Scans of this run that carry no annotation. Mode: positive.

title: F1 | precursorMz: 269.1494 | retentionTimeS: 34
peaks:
(153.0872,12); (158.9783,5); (165.0183,6); (166.0883,8); (167.1455,8); (169.0997,19)
(187.0933,5); (207.1149,8); (222.0563,8); (222.7534,8); (251.1065,10); (252.0921,9)
(259.9789,8); (263.0460,16); (267.1887,6); (269.1487,100)
//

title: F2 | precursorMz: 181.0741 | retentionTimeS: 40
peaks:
(95.0863,5); (98.9757,9); (109.0420,8); (110.0716,9); (116.9864,7); (123.0401,14)
(123.0780,5); (124.0487,5); (126.9594,7); (129.1062,5); (137.0617,6); (138.0648,10)
(140.9694,5); (140.9858,4); (158.9762,4); (159.9689,5); (162.0850,5); (163.0199,7)
(163.0618,4); (168.1015,6); (179.0535,6); (181.0730,100)
//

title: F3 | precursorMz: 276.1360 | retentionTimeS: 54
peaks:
(93.0681,5); (98.9755,5); (100.1124,100); (113.0035,13); (125.0644,5); (130.1177,6)
(131.0499,17); (132.0510,20); (132.1103,6); (133.0664,5); (146.0636,5); (148.0755,7)
(170.0313,11); (184.0520,27); (185.0617,6); (195.0221,6); (220.0713,15); (222.0685,5)
(233.0819,5); (257.0965,5); (262.1300,6); (276.1365,96)
//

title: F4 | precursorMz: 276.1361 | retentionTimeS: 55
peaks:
(95.0504,3); (100.0901,3); (100.1123,76); (101.1121,5); (108.0429,3); (132.0608,3)
(133.0643,3); (141.0107,4); (148.0744,2); (149.0838,5); (159.0080,2); (166.0903,3)
(167.0244,4); (169.0220,3); (177.0432,3); (184.0525,26); (186.0525,4); (220.0766,21)
(221.0473,3); (240.0839,3); (276.1347,100)
//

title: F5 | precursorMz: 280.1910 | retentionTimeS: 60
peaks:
(121.0659,26); (123.1205,5); (147.1087,6); (156.0540,5); (159.0753,7); (169.0557,7)
(171.0793,14); (172.0861,8); (173.0940,8); (213.1255,36); (214.1292,13); (232.1428,9)
(235.1194,5); (237.9915,5); (244.0403,8); (245.2180,6); (261.2229,9); (262.1816,100)
(263.1777,17); (264.1855,8); (278.0281,6); (280.1935,64)
//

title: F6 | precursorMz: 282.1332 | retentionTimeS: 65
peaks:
(95.0880,4); (101.0618,6); (118.0825,16); (123.1181,6); (125.1275,5); (137.0591,12)
(148.1255,4); (155.0685,6); (165.0556,12); (194.9669,4); (195.1210,5); (200.0190,5)
(208.0813,5); (233.9836,6); (245.2266,5); (247.2483,6); (248.0883,6); (262.1579,5)
(264.9095,4); (266.2560,7); (270.1305,5); (282.1356,100)
//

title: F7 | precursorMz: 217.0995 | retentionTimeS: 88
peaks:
(127.0382,6); (127.0542,6); (132.0883,5); (143.0583,5); (144.0563,5); (144.0813,100)
(145.0805,9); (150.9669,6); (155.9706,7); (173.9853,5); (178.0684,6); (199.0924,8)
(206.0802,10); (209.9893,6); (217.1007,55)
//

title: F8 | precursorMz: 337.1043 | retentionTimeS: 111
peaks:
(137.0560,7); (181.0873,6); (193.0991,9); (241.0517,11); (243.0649,9); (256.0329,7)
(258.0977,16); (276.9861,15); (277.9948,10); (279.2313,10); (283.0717,15); (292.9142,7)
(304.9996,5); (316.9945,8); (318.1521,11); (335.1871,6); (337.1028,100)
//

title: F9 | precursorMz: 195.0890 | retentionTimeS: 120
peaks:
(89.0630,9); (120.0835,8); (138.0681,44); (139.0620,8); (140.9846,9); (155.9352,6)
(171.9589,6); (180.0452,15); (181.1191,10); (195.0887,100)
//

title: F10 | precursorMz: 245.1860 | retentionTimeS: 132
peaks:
(86.0960,89); (87.0949,5); (103.0580,7); (105.0680,6); (107.0489,5); (121.1031,6)
(132.0836,6); (132.1036,23); (148.9781,5); (152.9532,7); (165.0936,4); (169.0864,6)
(173.1190,10); (184.0958,5); (189.1296,9); (205.0765,6); (209.0399,6); (225.0601,6)
(228.1208,7); (237.0258,8); (245.1875,100)
//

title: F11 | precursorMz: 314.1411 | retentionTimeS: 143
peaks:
(149.0548,14); (149.0847,20); (153.0359,11); (156.0660,11); (160.0796,11); (164.0560,13)
(167.0611,13); (180.0529,10); (181.0525,11); (189.0790,16); (194.0634,16); (199.0422,11)
(199.0721,12); (233.1093,10); (240.0653,100); (245.1261,11); (252.1006,18); (258.1365,11)
(268.0758,10); (286.1148,12); (298.1196,13); (314.1400,24)
//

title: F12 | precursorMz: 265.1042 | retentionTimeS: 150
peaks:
(105.0367,4); (115.0217,3); (116.0613,5); (120.0817,3); (131.0503,5); (149.0703,4)
(166.0847,20); (167.0935,4); (176.0560,3); (181.0828,4); (195.0148,4); (195.1195,3)
(197.0935,3); (197.1150,4); (200.0595,5); (200.0970,6); (207.1707,4); (208.0922,4)
(222.1188,6); (234.0740,5); (250.1109,5); (265.1051,100)
//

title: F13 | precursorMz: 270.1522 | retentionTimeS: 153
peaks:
(105.0435,9); (117.0611,9); (124.0902,8); (132.0554,11); (138.0344,7); (149.0786,8)
(151.0140,12); (151.0384,6); (152.0623,7); (163.0783,9); (164.0256,22); (192.0655,14)
(196.0788,100); (197.0945,10); (206.9721,9); (209.1293,8); (235.0861,11); (236.9014,8)
(248.1502,10); (252.1205,7); (264.0691,6); (270.1530,21)
//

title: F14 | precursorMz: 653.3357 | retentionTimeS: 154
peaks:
(86.1022,5); (120.0809,10); (121.0607,5); (126.0891,6); (133.0884,5); (134.1010,7)
(147.0948,5); (213.0171,5); (220.0299,11); (228.0511,6); (247.1439,5); (306.1548,5)
(307.1543,5); (322.0198,5); (349.0574,5); (391.1227,9); (412.2358,6); (415.1340,6)
(444.2296,6); (635.2939,5); (650.2691,5); (653.3384,100)
//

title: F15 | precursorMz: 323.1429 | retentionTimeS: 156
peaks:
(117.0573,3); (124.0811,3); (126.0917,3); (150.0387,8); (157.0757,4); (169.0761,5)
(170.0813,4); (177.0485,100); (178.0332,8); (178.0509,13); (179.0433,6); (203.0632,5)
(204.0468,5); (222.0589,3); (249.0690,45); (250.0608,7); (251.0606,5); (267.0808,69)
(268.0792,13); (323.1450,61)
//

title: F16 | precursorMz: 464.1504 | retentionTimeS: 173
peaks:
(98.0957,23); (99.0990,3); (118.0672,5); (132.0466,3); (134.0566,6); (148.0746,7)
(164.0713,12); (169.0302,7); (176.0701,27); (188.9719,4); (190.9722,3); (203.9989,5)
(215.9947,3); (218.1174,6); (228.9926,3); (244.0178,5); (259.0443,4); (287.0874,3)
(301.0883,31); (302.0906,4); (303.0849,11); (464.1494,100)
//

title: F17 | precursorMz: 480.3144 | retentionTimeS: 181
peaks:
(164.0741,4); (183.1084,4); (319.1644,4); (380.3372,7); (382.3460,100); (383.3482,29)
(478.2984,5); (480.3140,10)
//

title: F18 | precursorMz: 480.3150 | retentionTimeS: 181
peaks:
(124.0736,4); (130.0871,4); (176.0666,5); (218.1213,5); (319.1642,6); (328.2872,4)
(377.0187,3); (378.2657,3); (382.3467,100); (383.3506,19); (400.3621,3); (439.2819,4)
(480.3134,23)
//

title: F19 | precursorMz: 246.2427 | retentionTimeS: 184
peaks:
(88.0817,6); (133.1006,7); (139.0582,6); (142.0386,8); (199.0284,9); (205.0271,8)
(214.1872,6); (228.2280,10); (246.2452,100)
//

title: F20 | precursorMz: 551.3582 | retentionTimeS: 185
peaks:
(83.0853,15); (149.9768,12); (155.1004,12); (178.0874,11); (193.1153,16); (196.1247,12)
(227.1537,12); (241.1714,26); (244.1165,11); (257.1235,13); (263.1496,13); (301.1923,63)
(302.1844,16); (324.1429,14); (333.1441,11); (356.1797,13); (426.2309,12); (426.2870,24)
(549.1881,12); (549.3441,13); (549.3973,16); (551.3627,100)
//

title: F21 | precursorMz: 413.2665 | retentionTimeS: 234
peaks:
(97.0666,4); (143.0916,7); (175.1467,17); (180.9973,6); (197.0909,8); (199.1329,10)
(218.1087,13); (229.1615,9); (231.1738,7); (255.1236,9); (294.8768,12); (302.1733,9)
(320.6533,7); (330.1324,12); (347.1461,10); (397.3583,7); (399.3262,7); (402.2602,8)
(411.2478,20); (413.2696,100)
//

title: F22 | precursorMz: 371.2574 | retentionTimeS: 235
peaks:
(91.0542,22); (95.0860,17); (119.0874,19); (121.1034,15); (131.0864,14); (133.0968,13)
(135.1168,14); (141.0686,15); (143.0831,14); (145.1025,30); (147.1169,78); (157.1011,26)
(185.1317,33); (197.1312,24); (199.1461,50); (211.1516,19); (225.1651,28); (235.1458,13)
(325.2509,100); (326.2595,27); (353.2464,18); (371.2621,70)
//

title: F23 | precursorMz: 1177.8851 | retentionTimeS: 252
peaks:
(133.1002,4); (161.1325,4); (215.1754,5); (221.1568,5); (229.1944,5); (247.1675,4)
(261.1864,4); (337.2508,9); (339.2654,9); (355.2652,18); (357.2789,100); (358.2831,36)
(373.2739,11); (374.2849,5); (375.2903,10); (376.2931,5); (767.5787,3); (783.5740,20)
(784.5841,11); (785.5937,32); (786.5955,18); (787.6020,4)
//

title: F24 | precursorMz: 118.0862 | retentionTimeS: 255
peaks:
(94.9422,11); (118.0850,100)
//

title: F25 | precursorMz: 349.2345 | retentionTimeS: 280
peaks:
(175.0288,5); (181.0921,10); (195.9481,8); (247.2084,7); (281.1094,8); (323.0577,7)
(327.0532,5); (349.2307,100)
//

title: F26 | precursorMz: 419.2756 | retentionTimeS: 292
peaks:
(93.0588,6); (113.0600,9); (135.1127,8); (137.0618,7); (155.0828,13); (227.1446,5)
(232.1519,5); (237.0663,3); (285.2110,4); (358.2246,5); (359.2453,6); (361.2099,8)
(364.2999,4); (387.9846,8); (416.3215,3); (417.2590,7); (417.3058,6); (419.2754,100)
//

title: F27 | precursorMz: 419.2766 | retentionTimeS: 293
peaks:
(85.0583,15); (123.0837,16); (134.1000,9); (137.0608,8); (164.0764,15); (178.1733,7)
(187.1517,7); (219.0955,14); (249.1032,8); (255.1293,8); (317.2428,8); (318.6702,11)
(353.3077,14); (361.2123,12); (382.3188,5); (399.3403,19); (400.3239,7); (417.1523,8)
(417.2594,12); (417.3298,5); (419.2797,100)
//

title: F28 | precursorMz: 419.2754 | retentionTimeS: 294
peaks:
(85.0656,10); (95.0822,5); (124.0086,13); (131.0826,8); (133.1014,8); (163.0979,7)
(165.1287,11); (173.1306,9); (177.0891,7); (185.1276,9); (188.0139,7); (223.1592,5)
(230.0452,7); (280.1032,5); (291.1237,6); (329.9023,8); (355.2209,6); (382.3071,6)
(382.3282,8); (405.3279,5); (417.3138,6); (419.2774,100)
//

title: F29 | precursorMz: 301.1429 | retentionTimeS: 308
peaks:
(98.9744,4); (147.0724,5); (147.1170,6); (172.1445,4); (209.1527,5); (217.8345,5)
(224.1429,7); (227.1647,5); (241.1379,4); (245.2279,4); (246.2338,4); (258.0980,5)
(259.1313,7); (260.1494,6); (261.0647,4); (263.2525,8); (275.1604,5); (277.9221,6)
(284.2691,5); (299.1561,7); (299.3474,6); (301.1431,100)
//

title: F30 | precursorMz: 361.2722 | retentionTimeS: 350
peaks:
(83.0879,6); (95.0455,4); (95.0905,5); (116.9908,4); (137.0614,4); (157.0498,4)
(168.8420,6); (245.1296,5); (311.1964,5); (345.2532,4); (347.1343,4); (358.7832,4)
(359.2694,9); (361.2690,100)
//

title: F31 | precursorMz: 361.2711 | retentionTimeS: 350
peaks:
(98.9758,3); (164.0964,3); (196.9856,2); (255.1187,3); (267.1054,2); (275.1937,3)
(345.2379,2); (357.2790,3); (357.8814,2); (361.2714,100)
//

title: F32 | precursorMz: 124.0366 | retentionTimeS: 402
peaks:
(123.9648,5); (124.0129,8); (124.0368,30); (124.0855,100)
//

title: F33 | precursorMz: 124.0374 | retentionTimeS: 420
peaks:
(123.0789,7); (123.1085,6); (124.0347,17); (124.0882,100)
//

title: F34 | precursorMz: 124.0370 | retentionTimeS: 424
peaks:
(83.0568,37); (84.0639,33); (124.0351,100)
//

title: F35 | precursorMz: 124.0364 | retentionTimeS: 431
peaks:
(123.0797,16); (123.0931,13); (124.0344,42); (124.0867,100)
//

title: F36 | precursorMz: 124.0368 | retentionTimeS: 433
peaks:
(84.0536,20); (124.0383,100)
//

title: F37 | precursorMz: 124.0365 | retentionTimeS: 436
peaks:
(124.0323,26); (124.0868,100); (124.1917,5)
//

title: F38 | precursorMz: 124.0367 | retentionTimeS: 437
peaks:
(81.0543,24); (124.0406,100)
//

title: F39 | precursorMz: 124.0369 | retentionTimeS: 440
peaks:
(83.0580,41); (98.0080,25); (124.0372,100)
//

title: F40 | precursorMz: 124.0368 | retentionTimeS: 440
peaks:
(101.9477,21); (107.0564,23); (124.0378,100)
//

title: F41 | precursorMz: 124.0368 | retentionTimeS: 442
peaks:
(123.0902,12); (124.0362,85); (124.0858,100); (124.1192,6)
//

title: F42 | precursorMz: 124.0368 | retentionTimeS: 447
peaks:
(83.0618,29); (124.0381,100)
//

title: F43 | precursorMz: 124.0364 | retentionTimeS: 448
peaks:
(83.0587,18); (124.0380,100)
//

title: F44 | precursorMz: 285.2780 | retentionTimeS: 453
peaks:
(83.0511,2); (83.0881,4); (101.0600,2); (111.1179,5); (117.0915,5); (121.0849,2)
(121.1004,4); (125.1063,3); (139.1103,2); (149.1307,2); (150.0509,3); (163.1412,2)
(171.1386,2); (173.1114,2); (195.1843,3); (201.1847,5); (215.2009,5); (228.1824,2)
(243.1382,3); (265.1965,2); (283.1046,2); (285.2807,100)
//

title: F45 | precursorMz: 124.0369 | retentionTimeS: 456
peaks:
(123.0838,15); (124.0390,30); (124.0865,100)
//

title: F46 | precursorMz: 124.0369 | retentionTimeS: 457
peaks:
(102.9547,29); (122.0973,33); (124.0333,100)
//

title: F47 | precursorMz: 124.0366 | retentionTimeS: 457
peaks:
(84.0479,47); (107.0681,25); (124.0355,100)
//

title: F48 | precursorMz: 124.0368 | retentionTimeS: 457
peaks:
(83.0602,40); (124.0360,100)
//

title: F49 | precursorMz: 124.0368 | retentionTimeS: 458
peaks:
(83.0616,36); (97.1002,54); (115.9634,36); (124.0330,100)
//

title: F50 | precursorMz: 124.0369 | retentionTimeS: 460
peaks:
(83.0614,100); (105.0676,40); (124.0398,68)
//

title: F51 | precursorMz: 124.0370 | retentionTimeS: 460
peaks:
(95.0887,7); (106.9049,4); (112.0377,9); (124.0375,100)
//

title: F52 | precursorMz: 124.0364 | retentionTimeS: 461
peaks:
(123.0677,4); (123.0934,6); (124.0365,18); (124.0863,100)
//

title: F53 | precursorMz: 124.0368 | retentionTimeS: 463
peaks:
(123.0909,14); (124.0375,45); (124.0871,100); (124.1218,5)
//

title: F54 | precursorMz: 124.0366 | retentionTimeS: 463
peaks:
(123.0868,11); (124.0360,44); (124.0873,100)
//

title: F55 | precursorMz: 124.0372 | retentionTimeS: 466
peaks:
(123.0868,8); (123.8203,4); (124.0374,14); (124.0870,100)
//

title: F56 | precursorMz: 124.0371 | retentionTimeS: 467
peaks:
(123.0945,15); (124.0377,30); (124.0585,9); (124.0877,100)
//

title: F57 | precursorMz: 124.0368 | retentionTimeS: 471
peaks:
(123.0871,11); (124.0388,25); (124.0877,100)
//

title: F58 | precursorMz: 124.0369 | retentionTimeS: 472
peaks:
(84.0440,18); (124.0375,100)
//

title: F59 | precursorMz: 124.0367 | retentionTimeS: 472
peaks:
(123.0554,7); (123.0921,24); (124.0339,45); (124.0647,16); (124.0860,100)
//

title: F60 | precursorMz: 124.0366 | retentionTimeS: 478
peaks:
(123.0892,24); (124.0360,44); (124.0865,100)
//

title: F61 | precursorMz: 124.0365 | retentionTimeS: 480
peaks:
(83.0586,16); (124.0370,100)
//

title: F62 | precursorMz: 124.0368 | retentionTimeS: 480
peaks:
(123.0883,25); (123.9595,6); (124.0348,9); (124.0863,100)
//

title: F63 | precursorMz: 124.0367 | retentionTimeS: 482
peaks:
(123.0522,7); (123.0925,15); (124.0381,42); (124.0650,16); (124.0880,100)
//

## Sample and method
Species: Homo sapiens
Acquired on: maXis
Run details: clinical group: healthy; extract: methanol-water (1:1); method: reverse phase C18, ESI positive, maXis II; material: feces
Data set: twin study
Tags: fecal, NAFLD, twins
